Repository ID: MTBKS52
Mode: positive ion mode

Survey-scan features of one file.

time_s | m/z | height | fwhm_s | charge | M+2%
232 | 245.180 | 1.2e2 | 3 | - | -
233 | 565.133 | 3.2e3 | 3 | - | -
233 | 566.143 | 1.1e3 | 3 | 1 | -
234 | 233.077 | 9.0e1 | 3 | - | -
235 | 458.211 | 8.6e1 | 3 | - | -
235 | 209.146 | 9.7e1 | 3 | - | -
235 | 633.127 | 7.6e1 | 3 | - | -
236 | 611.134 | 5.2e3 | 4 | - | -
236 | 612.146 | 1.9e3 | 3 | 1 | 8
236 | 610.136 | 1.2e2 | 2 | - | -
236 | 665.060 | 1.1e2 | 3 | 1 | -
236 | 643.130 | 9.8e1 | 2 | - | -
238 | 757.195 | 1.1e2 | 2 | 1 | -
238 | 582.131 | 7.1e1 | 5 | - | -
239 | 565.137 | 1.3e3 | 3 | 1 | -
240 | 595.150 | 2.3e2 | 3 | - | -
243 | 610.107 | 7.0e1 | 2 | - | -
244 | 547.127 | 3.4e2 | 4 | 1 | -
244 | 1129.274 | 2.4e2 | 3 | 1 | -
244 | 618.055 | 8.4e1 | 5 | - | -
244 | 565.110 | 6.3e3 | 4 | - | -
244 | 566.140 | 3.7e3 | 5 | 1 | -
244 | 1693.403 | 1.5e2 | 4 | - | -
244 | 587.124 | 1.5e2 | 5 | 1 | -
245 | 618.047 | 7.4e1 | 4 | - | -
245 | 339.062 | 1.9e2 | 3 | - | -
245 | 1182.184 | 1.3e2 | 4 | 1 | -
245 | 1183.179 | 1.1e2 | 5 | - | -
245 | 664.061 | 8.2e1 | 5 | - | -
245 | 567.628 | 7.7e1 | 4 | - | -
245 | 1151.252 | 7.4e1 | 4 | 1 | -
246 | 1694.422 | 1.2e2 | 4 | - | -
247 | 431.087 | 1.5e2 | 3 | - | -
248 | 450.096 | 1.1e3 | 3 | 1 | -
249 | 492.100 | 1.6e2 | 3 | 1 | -
250 | 318.172 | 1.7e2 | 4 | 1 | -
251 | 551.120 | 2.2e3 | 3 | 1 | 10
251 | 625.156 | 9.0e1 | 3 | - | -
252 | 535.131 | 1.2e2 | 4 | - | -
253 | 597.149 | 1.2e2 | 5 | - | -
254 | 463.104 | 2.4e3 | 3 | - | -
254 | 464.113 | 6.7e2 | 4 | 1 | 7
254 | 445.100 | 2.6e2 | 3 | - | -
255 | 462.108 | 9.1e1 | 3 | - | -
256 | 236.172 | 4.2e2 | 3 | - | -
257 | 1242.204 | 1.7e2 | 4 | 1 | 42
257 | 596.152 | 4.6e3 | 4 | 1 | 8
257 | 433.101 | 4.8e2 | 4 | 1 | -
257 | 596.676 | 8.7e1 | 4 | - | -
257 | 1211.278 | 8.7e1 | 4 | - | -
258 | 648.058 | 2.3e2 | 6 | - | -
258 | 649.064 | 1.9e2 | 4 | - | -
258 | 617.134 | 1.5e2 | 6 | 1 | -
260 | 480.208 | 2.1e2 | 3 | 1 | -
261 | 579.156 | 1.7e2 | 3 | - | -
261 | 535.129 | 1.1e2 | 3 | - | -
263 | 757.176 | 4.3e2 | 3 | 1 | -
263 | 492.097 | 7.9e1 | 4 | - | -
263 | 327.152 | 7.9e1 | 3 | - | -
263 | 401.147 | 7.0e1 | 2 | - | -
264 | 179.063 | 6.9e1 | 3 | - | -
265 | 787.185 | 7.8e2 | 3 | 1 | 14
265 | 647.146 | 1.4e2 | 4 | - | -
265 | 626.163 | 2.9e3 | 3 | 1 | 8
265 | 463.109 | 1.6e2 | 5 | - | -
265 | 482.224 | 9.1e1 | 4 | - | -
265 | 1302.225 | 8.6e1 | 4 | 1 | -
266 | 679.077 | 1.3e2 | 3 | 1 | 35
266 | 535.122 | 4.0e3 | 4 | 1 | -
267 | 517.119 | 1.0e2 | 3 | - | -
268 | 557.108 | 8.7e1 | 4 | - | -
272 | 565.138 | 9.5e2 | 3 | 1 | 10
272 | 332.191 | 2.0e2 | 3 | - | -
272 | 579.151 | 9.3e1 | 4 | - | -
273 | 433.098 | 1.3e3 | 4 | 1 | -
274 | 609.165 | 1.8e2 | 3 | - | -
274 | 346.203 | 2.3e2 | 3 | - | -
276 | 654.138 | 7.5e1 | 3 | - | -
276 | 595.150 | 9.0e1 | 4 | - | -
278 | 347.159 | 1.6e2 | 4 | - | -
279 | 323.124 | 8.1e1 | 3 | - | -
280 | 503.180 | 3.7e2 | 2 | 1 | -
282 | 469.100 | 1.5e2 | 3 | 1 | -
282 | 448.118 | 1.2e3 | 4 | - | -
282 | 429.105 | 5.9e2 | 3 | 1 | -
282 | 915.211 | 2.4e2 | 3 | 1 | 19
283 | 463.106 | 1.5e3 | 4 | 1 | -
285 | 669.147 | 6.6e2 | 3 | 1 | 8
289 | 158.958 | 1.1e2 | 37 | - | -
291 | 801.199 | 1.4e3 | 3 | 1 | 14
291 | 459.116 | 4.5e2 | 4 | 1 | -
291 | 975.228 | 4.3e2 | 3 | 1 | 20
291 | 1007.153 | 8.0e1 | 3 | - | -
292 | 478.121 | 1.6e3 | 3 | - | -
292 | 741.182 | 1.0e3 | 4 | 1 | 14
292 | 499.109 | 1.4e2 | 4 | - | -
292 | 969.237 | 8.0e1 | 3 | 1 | -
292 | 493.119 | 8.8e2 | 4 | 1 | -
292 | 331.070 | 7.8e2 | 4 | 1 | -
292 | 565.139 | 4.2e2 | 4 | 1 | -
292 | 479.131 | 3.7e2 | 5 | - | -
293 | 771.193 | 4.6e3 | 4 | 1 | 12
293 | 793.176 | 8.1e1 | 3 | - | -
293 | 825.110 | 7.0e1 | 5 | - | -
295 | 360.219 | 2.3e2 | 3 | - | -
296 | 463.114 | 7.0e1 | 2 | - | -
298 | 567.151 | 7.5e1 | 3 | - | -
300 | 595.152 | 2.5e2 | 4 | 1 | -
302 | 360.222 | 1.3e2 | 3 | - | -
305 | 577.140 | 2.6e2 | 4 | 1 | -
305 | 347.066 | 1.2e2 | 3 | - | -
306 | 653.152 | 7.8e1 | 3 | - | -
306 | 447.172 | 1.7e2 | 3 | 1 | -
306 | 307.094 | 7.1e1 | 3 | - | -
307 | 741.189 | 1.4e2 | 4 | - | -
310 | 771.193 | 1.5e2 | 5 | 1 | -
311 | 639.177 | 1.4e2 | 2 | - | -
315 | 875.203 | 1.5e2 | 4 | 1 | -
318 | 493.111 | 3.6e3 | 4 | 1 | -
318 | 985.233 | 6.5e2 | 4 | 1 | 19
318 | 331.077 | 8.3e1 | 3 | - | -
318 | 1039.154 | 7.7e1 | 3 | - | -
318 | 495.130 | 3.7e2 | 4 | - | -
318 | 492.111 | 1.0e2 | 5 | - | -
319 | 463.111 | 7.0e2 | 4 | 1 | 5
319 | 955.232 | 9.1e1 | 3 | 1 | -
324 | 845.204 | 7.2e1 | 3 | - | -
329 | 741.181 | 2.6e2 | 4 | 1 | -
331 | 493.120 | 2.3e2 | 5 | - | -
331 | 719.199 | 2.6e2 | 4 | 1 | -
332 | 689.190 | 3.6e2 | 4 | 1 | -
332 | 515.140 | 1.2e2 | 4 | 1 | -
338 | 659.182 | 9.5e1 | 4 | - | -
342 | 689.188 | 4.5e2 | 5 | 1 | -
344 | 579.118 | 1.1e3 | 5 | 1 | 10
346 | 549.111 | 1.7e2 | 5 | - | -
350 | 745.172 | 8.9e1 | 5 | - | -
353 | 775.188 | 2.4e2 | 5 | 1 | 12
355 | 139.036 | 7.9e1 | 4 | - | -
355 | 237.952 | 7.9e1 | 4 | - | -
358 | 745.186 | 1.1e2 | 3 | - | -
360 | 745.174 | 7.7e1 | 4 | 1 | -
363 | 775.191 | 2.9e2 | 6 | 1 | 13
384 | 113.962 | 7.1e1 | 30 | - | -
388 | 111.017 | 7.1e1 | 4 | - | -
422 | 331.075 | 2.1e2 | 10 | 1 | -
424 | 527.141 | 7.9e1 | 10 | - | -
427 | 275.193 | 3.3e2 | 8 | - | -
427 | 351.206 | 3.1e2 | 6 | 1 | -
427 | 293.205 | 2.0e2 | 10 | 1 | -
427 | 195.132 | 9.0e1 | 8 | 1 | -
427 | 711.362 | 7.3e1 | 5 | 1 | -
428 | 711.354 | 6.9e1 | 6 | 1 | -
428 | 364.125 | 1.3e2 | 10 | - | -
428 | 710.351 | 9.0e1 | 6 | - | -
452 | 295.221 | 1.4e2 | 9 | - | -
452 | 353.222 | 1.9e2 | 7 | - | -
452 | 195.133 | 1.0e2 | 12 | - | -
452 | 277.210 | 9.4e1 | 13 | - | -
473 | 158.957 | 1.4e2 | 239 | - | -
513 | 128.948 | 7.1e1 | 51 | 1 | -
535 | 158.957 | 1.3e2 | 88 | - | -
537 | 418.212 | 1.9e2 | 26 | - | -
537 | 432.227 | 1.4e2 | 28 | - | -
538 | 387.170 | 4.1e2 | 26 | 1 | 5
539 | 409.151 | 1.9e2 | 28 | 1 | -
559 | 388.173 | 9.4e1 | 14 | - | -
607 | 353.261 | 9.3e1 | 6 | 1 | -
618 | 158.957 | 9.9e1 | 66 | - | -
624 | 699.337 | 1.5e2 | 17 | - | -
626 | 353.258 | 1.3e2 | 20 | - | -
629 | 519.313 | 8.9e1 | 23 | - | -
631 | 476.263 | 9.5e1 | 11 | - | -
635 | 699.332 | 1.4e2 | 6 | - | -
643 | 476.265 | 9.8e1 | 11 | - | -
645 | 518.310 | 2.6e2 | 36 | - | -
651 | 277.210 | 1.1e2 | 24 | - | -
652 | 699.334 | 7.0e1 | 9 | - | -
652 | 277.207 | 1.1e2 | 6 | - | -
657 | 333.234 | 1.0e2 | 5 | - | -
659 | 518.312 | 1.0e2 | 6 | 1 | -
661 | 333.238 | 9.3e1 | 5 | - | -
672 | 277.208 | 9.2e1 | 8 | - | -
680 | 522.298 | 7.3e1 | 8 | - | -
681 | 521.326 | 1.6e2 | 8 | - | -
683 | 333.236 | 1.1e2 | 27 | - | -
683 | 579.268 | 7.5e1 | 29 | - | -
688 | 478.281 | 2.1e2 | 21 | - | -
689 | 335.252 | 7.0e1 | 14 | - | -
691 | 520.325 | 5.6e2 | 33 | 1 | -
699 | 521.334 | 7.1e1 | 13 | - | -
701 | 478.281 | 1.1e2 | 12 | - | -
704 | 521.327 | 8.8e1 | 6 | - | -
705 | 335.251 | 7.3e1 | 11 | - | -
706 | 112.012 | 9.6e1 | 93 | - | -
707 | 520.326 | 2.6e2 | 11 | - | -
712 | 335.264 | 7.2e1 | 5 | - | -
716 | 357.256 | 8.3e1 | 4 | - | -
719 | 357.256 | 9.8e1 | 5 | 1 | -
721 | 401.279 | 9.5e1 | 16 | - | -
